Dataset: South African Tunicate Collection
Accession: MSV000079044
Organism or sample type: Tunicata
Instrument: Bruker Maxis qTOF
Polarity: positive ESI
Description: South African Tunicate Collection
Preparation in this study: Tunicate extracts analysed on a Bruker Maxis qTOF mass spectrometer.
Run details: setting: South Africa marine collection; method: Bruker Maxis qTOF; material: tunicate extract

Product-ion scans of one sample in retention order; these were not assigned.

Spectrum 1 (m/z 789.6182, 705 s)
150.132|0.01
168.089|0.01
184.076|0.02
309.275|0.01
393.308|0.01
785.580|0.02
785.657|0.01
786.573|0.03
787.563|0.02
787.618|0.02
788.098|0.01
789.619|1.00

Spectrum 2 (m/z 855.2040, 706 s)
208.030|0.05
217.106|0.06
223.065|0.07
225.046|0.06
267.000|0.10
281.049|0.05
283.048|0.06
285.012|0.09
287.007|0.05
301.060|0.05
343.013|0.05
355.068|0.22
356.068|0.10
357.067|0.11
359.027|0.05
360.025|0.05
371.103|0.18
372.102|0.09
373.100|0.15
374.099|0.05
431.087|0.06
445.118|0.14
446.122|0.07
447.118|0.08
448.122|0.11
504.114|0.05
852.260|0.08
855.206|1.00

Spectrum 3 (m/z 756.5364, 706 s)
122.100|0.07
161.056|0.03
228.135|0.03
246.150|0.05
256.135|0.11
274.146|0.06
292.154|0.04
302.141|0.06
303.137|0.03
317.173|0.05
320.150|0.25
321.158|0.06
338.158|0.04
472.267|0.13
473.280|0.03
514.411|0.03
584.394|0.08
585.390|0.11
644.417|0.08
645.419|0.05
696.515|0.18
697.518|0.10
711.382|0.04
712.379|0.06
722.499|0.04
753.570|0.04
754.592|0.04
756.537|1.00

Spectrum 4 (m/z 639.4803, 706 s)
133.063|0.16
134.073|0.05
151.076|0.13
152.077|0.05
161.060|0.26
162.064|0.03
179.070|0.36
189.054|0.10
190.054|0.05
197.081|0.07
207.065|0.22
208.064|0.06
218.119|0.04
225.076|1.00
226.079|0.13
227.082|0.07
243.086|0.27
244.090|0.10
264.123|0.10
265.129|0.07
337.201|0.09
355.213|0.30
356.212|0.10
357.215|0.03
467.336|0.33
468.338|0.05
475.306|0.03
637.327|0.04

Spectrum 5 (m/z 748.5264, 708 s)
133.099|0.11
193.049|0.10
228.092|0.14
233.084|0.14
251.094|0.28
256.132|0.14
274.146|0.15
320.152|0.31
338.159|0.11
442.280|0.14
450.289|0.18
451.298|0.09
463.226|0.09
554.407|0.19
563.412|0.09
576.392|0.10
661.480|0.09
666.527|0.25
667.523|0.09
687.487|0.17
688.512|0.29
689.521|0.18
709.385|0.25
710.386|0.29
711.386|0.31
745.493|0.11
745.534|0.14
748.530|1.00

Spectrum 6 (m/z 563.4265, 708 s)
283.283|0.06
296.305|0.05
452.301|0.05
559.773|0.07
560.514|0.05
561.324|0.09
561.400|0.14
563.431|1.00

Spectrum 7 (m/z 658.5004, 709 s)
133.065|0.03
161.060|0.08
179.071|0.18
181.088|0.05
189.056|0.03
197.080|0.05
207.066|0.31
225.077|0.98
226.080|0.08
243.087|0.04
293.178|0.03
377.194|0.14
416.237|0.04
434.251|0.10
435.255|0.05
437.216|0.11
445.331|0.03
467.338|0.03
489.320|0.20
490.325|0.08
546.376|0.32
547.380|0.07
549.342|0.24
550.344|0.10
601.442|0.24
602.451|0.07
656.492|0.05
658.501|1.00

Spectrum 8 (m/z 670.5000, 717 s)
147.081|0.01
177.092|0.01
204.144|0.01
239.088|0.01
316.120|0.01
317.114|0.01
334.126|0.03
335.124|0.01
337.234|0.01
428.244|0.03
429.248|0.01
430.246|0.01
446.254|0.23
447.254|0.06
448.260|0.01
497.371|0.01
507.908|0.01
558.377|0.28
558.593|0.01
559.379|0.08
560.382|0.04
561.383|0.01
577.529|0.01
670.504|1.00

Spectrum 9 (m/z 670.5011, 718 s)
122.100|0.01
159.086|0.01
239.094|0.01
253.176|0.01
276.129|0.01
295.136|0.01
316.115|0.01
334.126|0.03
335.122|0.01
428.243|0.03
446.252|0.16
446.347|0.01
447.257|0.05
448.261|0.01
541.041|0.01
558.377|0.27
559.380|0.11
560.384|0.01
613.936|0.01
668.964|0.01
670.504|1.00

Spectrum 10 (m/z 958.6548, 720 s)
122.098|0.05
257.120|0.06
313.111|0.07
321.137|0.07
331.116|0.12
332.186|0.05
349.127|0.30
360.181|0.09
367.142|0.09
370.164|0.13
388.178|0.09
392.286|0.06
404.178|0.05
405.188|0.06
406.184|0.17
423.211|0.15
786.504|0.05
789.472|0.10
897.631|0.05
898.627|0.14
899.652|0.09
901.608|0.08
902.646|0.06
954.691|0.05
955.622|0.08
956.639|0.29
956.728|0.07
958.657|1.00

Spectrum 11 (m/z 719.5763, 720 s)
204.174|0.07
324.696|0.07
495.259|0.04
715.514|0.07
716.567|0.06
717.525|0.09
719.579|1.00

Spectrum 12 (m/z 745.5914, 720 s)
190.125|0.05
309.135|0.13
463.312|0.05
573.389|0.06
575.424|0.12
634.403|0.08
660.518|0.05
709.377|0.24
741.642|0.10
743.524|0.08
744.049|0.09
745.592|1.00

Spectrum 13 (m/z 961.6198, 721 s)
285.117|0.14
303.119|0.07
321.136|0.13
331.116|0.14
333.137|0.09
349.133|0.50
350.131|0.09
360.181|0.17
367.140|0.21
370.187|0.08
378.188|0.06
388.176|0.11
406.194|0.19
407.196|0.07
423.199|0.09
789.486|0.09
842.573|0.09
849.497|0.09
850.492|0.11
898.632|0.17
899.644|0.11
901.608|0.27
902.598|0.18
903.615|0.07
957.638|0.11
958.655|0.88
959.664|0.64
961.625|1.00

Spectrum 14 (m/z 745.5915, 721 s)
131.911|0.05
575.430|0.11
576.438|0.06
633.402|0.07
709.379|0.09
741.571|0.05
742.566|0.03
743.231|0.04
743.396|0.06
743.483|0.05
743.533|0.07
745.596|1.00

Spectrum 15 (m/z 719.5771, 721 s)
279.155|0.04
324.142|0.07
340.183|0.06
362.287|0.05
716.542|0.07
717.384|0.04
718.016|0.04
719.581|1.00

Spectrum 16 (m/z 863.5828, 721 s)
146.986|0.08
231.101|0.11
233.077|0.08
247.094|0.22
265.110|0.17
276.092|0.09
278.116|0.12
287.091|0.10
291.089|0.10
305.107|0.11
311.112|0.30
333.094|0.09
333.964|0.10
351.103|0.17
352.114|0.09
367.169|0.15
385.190|0.08
485.295|0.09
487.288|0.09
576.432|0.09
691.447|0.12
798.612|0.09
801.543|0.11
802.545|0.10
803.555|0.12
808.174|0.08
861.567|0.51
863.587|1.00

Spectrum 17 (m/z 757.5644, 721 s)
226.044|0.07
274.138|0.06
275.134|0.07
299.056|0.09
302.140|0.10
304.151|0.09
320.149|0.10
359.266|0.06
372.105|0.10
405.255|0.11
431.258|0.09
432.240|0.25
433.243|0.08
447.113|0.07
472.265|0.06
515.384|0.11
562.414|0.05
608.431|0.07
645.448|0.13
646.450|0.09
670.495|0.09
754.524|0.05
755.482|0.08
755.637|0.06
757.569|1.00

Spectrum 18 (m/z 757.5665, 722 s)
184.073|0.12
185.080|0.07
223.060|0.12
223.153|0.07
224.070|0.09
225.044|0.09
281.048|0.11
285.029|0.07
299.065|0.26
355.072|0.17
359.019|0.09
371.098|0.07
431.252|0.25
432.238|0.12
501.394|0.10
515.393|0.23
516.392|0.06
533.320|0.08
543.381|0.08
544.366|0.11
561.395|0.06
601.459|0.07
624.502|0.07
645.445|0.24
646.445|0.08
755.583|0.10
756.015|0.07
757.569|1.00

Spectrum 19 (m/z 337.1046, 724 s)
224.133|0.06
256.260|0.06
335.227|0.05
337.105|1.00

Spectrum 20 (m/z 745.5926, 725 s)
157.110|0.01
309.280|0.01
310.284|0.01
439.311|0.01
448.176|0.01
633.423|0.01
709.387|0.02
710.389|0.01
742.461|0.01
742.541|0.01
743.223|0.01
743.549|0.01
743.579|0.01
745.596|1.00

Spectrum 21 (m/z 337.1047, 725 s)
296.180|0.07
335.121|0.09
335.222|0.14
335.293|0.05
337.107|1.00

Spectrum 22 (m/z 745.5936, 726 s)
309.278|0.01
310.278|0.01
709.377|0.02
741.650|0.01
742.670|0.01
743.236|0.01
745.596|1.00

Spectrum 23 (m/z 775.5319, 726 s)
184.068|0.09
195.103|0.05
221.087|0.04
267.085|0.11
268.093|0.03
279.148|0.03
283.076|0.06
285.096|0.06
295.161|0.05
298.684|0.03
493.292|0.03
551.282|0.03
583.401|0.03
589.343|0.05
605.404|0.04
607.345|0.04
614.573|0.05
663.413|0.09
664.406|0.06
664.451|0.05
665.414|0.05
717.519|0.04
718.523|0.03
719.478|0.04
720.473|0.03
771.571|0.04
773.934|0.03
775.534|1.00

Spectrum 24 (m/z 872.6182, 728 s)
183.065|0.05
231.103|0.04
259.097|0.12
277.110|0.11
279.115|0.05
287.094|0.07
295.114|0.05
305.104|0.26
306.107|0.04
316.164|0.07
323.114|0.37
324.117|0.07
360.144|0.09
374.193|0.04
397.183|0.05
420.203|0.04
445.254|0.04
510.342|0.04
531.304|0.04
700.486|0.05
701.475|0.05
810.582|0.05
812.616|0.14
813.598|0.09
815.566|0.18
816.574|0.10
870.608|0.15
872.621|1.00

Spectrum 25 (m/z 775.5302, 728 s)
135.084|0.05
175.072|0.09
184.071|0.13
239.097|0.08
249.077|0.08
265.072|0.06
267.089|0.18
284.750|0.05
285.098|0.19
286.090|0.09
323.161|0.05
391.282|0.08
493.276|0.05
553.295|0.07
605.400|0.08
606.394|0.05
607.346|0.05
614.565|0.06
663.410|0.17
664.419|0.11
665.425|0.05
666.427|0.10
717.528|0.15
718.530|0.04
719.469|0.05
771.540|0.05
773.576|0.08
775.532|1.00

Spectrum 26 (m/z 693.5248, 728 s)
311.287|0.05
411.273|0.14
412.268|0.07
690.506|0.05
690.677|0.10
691.520|0.08
693.525|1.00

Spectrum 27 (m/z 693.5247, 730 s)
172.107|0.07
178.160|0.07
276.890|0.07
338.190|0.09
411.273|0.07
425.404|0.08
651.493|0.07
689.514|0.07
690.529|0.08
691.462|0.05
693.530|1.00

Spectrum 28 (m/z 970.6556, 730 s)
308.171|0.05
327.184|0.10
351.116|0.12
390.189|0.10
400.179|0.11
401.178|0.10
418.189|0.17
419.191|0.06
620.398|0.08
798.517|0.05
799.522|0.06
889.697|0.07
910.639|0.19
911.659|0.16
967.687|0.06
968.723|0.06
970.663|1.00

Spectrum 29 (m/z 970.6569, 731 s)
305.124|0.04
344.181|0.06
351.115|0.10
372.191|0.07
400.176|0.12
420.194|0.04
798.519|0.06
801.515|0.05
802.542|0.05
854.563|0.04
855.566|0.04
861.568|0.06
910.636|0.11
910.878|0.04
911.638|0.13
912.648|0.10
913.654|0.08
914.668|0.05
967.682|0.06
968.598|0.08
968.698|0.06
970.665|1.00

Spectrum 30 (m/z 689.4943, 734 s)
465.230|0.10
465.262|0.12
466.248|0.06
577.367|0.15
578.380|0.17
579.399|0.07
584.507|0.07
687.176|0.05
687.519|0.15
689.496|1.00

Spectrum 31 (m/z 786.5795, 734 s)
122.095|0.22
233.083|0.09
279.089|0.23
280.086|0.12
297.108|0.14
302.187|0.11
334.215|0.12
348.187|0.14
505.280|0.13
518.362|0.11
548.396|0.19
548.447|0.10
549.403|0.12
562.336|0.12
563.341|0.13
565.300|0.09
637.445|0.13
649.494|0.09
672.435|0.16
673.447|0.08
674.462|0.32
675.460|0.19
677.428|0.17
678.448|0.24
731.524|0.08
783.598|0.10
784.568|0.64
786.585|1.00

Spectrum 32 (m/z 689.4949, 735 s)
145.101|0.04
335.125|0.05
421.258|0.03
465.251|0.18
465.300|0.04
577.370|0.16
578.369|0.11
579.384|0.03
580.386|0.06
585.504|0.09
605.410|0.03
686.412|0.06
687.456|0.04
687.516|0.22
687.660|0.05
689.499|1.00

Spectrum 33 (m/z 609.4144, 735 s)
356.059|0.03
441.246|0.07
606.426|0.07
607.095|0.05
607.334|0.03
607.470|0.04
609.417|1.00

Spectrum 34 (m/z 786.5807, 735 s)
124.084|0.09
205.087|0.16
207.106|0.11
231.065|0.12
233.083|0.09
235.094|0.21
252.166|0.08
279.087|0.74
505.277|0.14
548.394|0.14
560.323|0.08
562.342|0.28
565.304|0.13
595.439|0.09
617.403|0.16
618.406|0.12
618.440|0.10
672.448|0.10
674.460|0.29
675.466|0.18
677.427|0.38
678.444|0.22
729.530|0.20
731.523|0.11
783.539|0.13
784.208|0.09
784.570|0.40
786.586|1.00

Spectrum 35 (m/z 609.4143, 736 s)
369.210|0.01
370.206|0.01
441.230|0.02
442.239|0.02
479.271|0.01
593.831|0.01
606.427|0.02
607.536|0.01
607.595|0.02
609.417|1.00

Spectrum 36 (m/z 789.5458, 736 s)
122.098|0.02
207.104|0.05
235.099|0.06
236.097|0.02
279.089|0.14
280.093|0.02
297.095|0.03
298.096|0.02
305.176|0.02
347.215|0.03
393.155|0.02
505.281|0.03
548.396|0.02
562.330|0.02
565.299|0.06
566.306|0.02
617.404|0.05
674.459|0.05
675.459|0.02
677.424|0.14
678.433|0.11
679.435|0.03
729.536|0.09
730.532|0.03
786.585|0.17
787.477|0.02
787.591|0.16
789.551|1.00

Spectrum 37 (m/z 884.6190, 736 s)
122.098|0.05
284.172|0.06
285.168|0.10
302.176|0.10
328.151|0.10
343.721|0.08
364.162|0.05
374.157|0.20
375.166|0.10
392.172|0.10
393.173|0.06
399.327|0.08
607.625|0.08
610.427|0.05
772.510|0.08
773.493|0.07
824.602|0.09
825.621|0.06
881.638|0.06
882.208|0.07
882.675|0.07
882.902|0.06
884.625|1.00

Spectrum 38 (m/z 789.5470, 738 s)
189.091|0.02
207.103|0.04
208.103|0.01
217.085|0.01
233.083|0.01
235.099|0.05
251.093|0.03
261.077|0.03
279.088|0.18
280.090|0.04
297.099|0.06
505.280|0.03
561.341|0.02
562.342|0.01
565.299|0.03
617.404|0.05
618.405|0.04
674.462|0.01
675.466|0.01
677.424|0.08
678.429|0.04
679.433|0.01
729.527|0.10
730.533|0.06
731.535|0.02
786.583|0.10
787.593|0.07
789.551|1.00

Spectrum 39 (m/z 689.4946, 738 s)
253.110|0.03
353.121|0.03
409.192|0.04
421.254|0.02
465.248|0.08
466.253|0.05
467.259|0.04
522.323|0.04
577.372|0.16
578.377|0.05
579.385|0.13
580.394|0.04
581.378|0.04
605.416|0.03
685.441|0.04
687.522|0.04
689.500|1.00

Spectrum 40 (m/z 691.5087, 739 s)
137.130|0.02
184.069|0.02
337.121|0.02
353.121|0.02
355.134|0.04
373.900|0.02
410.191|0.02
421.274|0.02
449.242|0.02
451.262|0.03
465.252|0.04
467.263|0.08
468.255|0.03
577.371|0.08
578.374|0.03
579.385|0.13
580.393|0.09
581.398|0.02
688.473|0.04
688.549|0.04
688.586|0.03
689.498|0.26
691.511|1.00

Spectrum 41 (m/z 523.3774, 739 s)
338.885|0.08
412.262|0.08
520.584|0.06
523.377|1.00

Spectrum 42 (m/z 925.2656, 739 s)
167.057|0.16
225.045|0.13
281.053|0.25
283.047|0.12
285.008|0.36
297.080|0.12
299.061|0.46
300.060|0.21
341.018|0.18
355.072|1.00
356.069|0.24
357.070|0.25
358.071|0.16
359.030|0.42
360.027|0.32
361.034|0.26
371.104|0.40
372.106|0.17
373.111|0.27
429.086|0.35
430.086|0.18
445.117|0.51
447.125|0.17
519.140|0.13
577.113|0.15
891.234|0.18
922.012|0.21
925.271|0.38

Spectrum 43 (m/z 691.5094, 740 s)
169.054|0.02
450.240|0.01
465.248|0.03
466.245|0.02
467.261|0.06
468.273|0.02
505.322|0.02
521.316|0.02
577.377|0.08
578.377|0.04
579.389|0.19
580.392|0.04
581.398|0.03
582.396|0.01
605.441|0.01
606.431|0.01
688.589|0.03
689.495|0.33
689.670|0.01
691.510|1.00

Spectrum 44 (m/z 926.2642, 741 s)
147.063|0.21
221.084|0.17
223.064|0.32
225.047|0.31
281.049|0.17
282.049|0.20
285.011|0.38
286.009|0.22
288.016|0.21
299.064|0.26
300.082|0.20
341.020|0.25
343.024|0.23
355.072|1.00
356.070|0.38
357.075|0.30
359.032|0.54
360.032|0.22
361.029|0.20
371.102|0.65
372.109|0.27
373.096|0.25
429.087|0.34
445.121|0.32
446.120|0.37
922.023|0.19
924.271|0.24
924.562|0.16

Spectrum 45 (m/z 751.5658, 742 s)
157.122|0.06
184.074|0.04
389.115|0.05
427.267|0.04
431.260|0.04
432.242|0.07
469.320|0.10
515.389|0.04
645.441|0.12
695.385|0.04
709.381|0.22
710.385|0.10
711.375|0.13
748.505|0.03
749.540|0.08
749.687|0.04
751.571|1.00

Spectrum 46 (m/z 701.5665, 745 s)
195.104|0.06
304.152|0.06
519.364|0.04
590.363|0.07
634.515|0.04
698.640|0.04
699.573|0.06
699.643|0.07
699.990|0.04
701.568|1.00

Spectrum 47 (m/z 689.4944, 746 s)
354.122|0.02
403.246|0.03
421.262|0.02
447.231|0.04
448.251|0.02
459.303|0.02
465.245|0.19
466.248|0.04
467.258|0.03
521.304|0.03
577.368|0.38
577.462|0.02
578.372|0.14
579.379|0.07
580.384|0.06
686.434|0.03
686.993|0.02
687.422|0.03
687.469|0.03
687.558|0.04
689.495|1.00

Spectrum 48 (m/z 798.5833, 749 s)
146.985|0.07
184.073|0.05
345.219|0.04
574.339|0.11
686.458|0.20
687.467|0.07
794.952|0.04
795.595|0.13
796.163|0.05
796.596|0.07
798.585|1.00

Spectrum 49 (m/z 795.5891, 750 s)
117.066|0.19
184.076|0.38
234.081|0.15
281.090|0.15
297.098|0.14
298.099|0.24
302.138|0.20
500.259|0.13
574.335|0.18
686.461|1.00
687.462|0.39
688.458|0.17
791.560|0.37
792.422|0.22
792.551|0.30
793.481|0.27
793.588|0.23
795.596|0.93

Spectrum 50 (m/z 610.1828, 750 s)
147.065|0.20
149.046|0.23
167.056|0.27
221.085|0.40
225.042|0.12
239.095|0.36
267.000|0.42
268.001|0.16
268.993|0.11
281.052|0.20
285.012|0.59
286.015|0.20
287.012|0.09
299.062|0.51
300.063|0.17
303.020|0.11
326.969|0.11
344.978|0.13
355.071|1.00
356.071|0.37
357.068|0.38
400.984|0.17
401.986|0.14
415.044|0.11
418.994|0.11
489.054|0.09
577.134|0.12
610.184|0.65

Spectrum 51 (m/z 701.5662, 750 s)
145.063|0.04
207.066|0.04
279.212|0.04
327.148|0.06
367.143|0.04
479.265|0.14
480.267|0.07
519.372|0.03
520.374|0.05
591.386|0.27
592.392|0.07
637.483|0.10
645.515|0.03
699.536|0.08
701.567|1.00
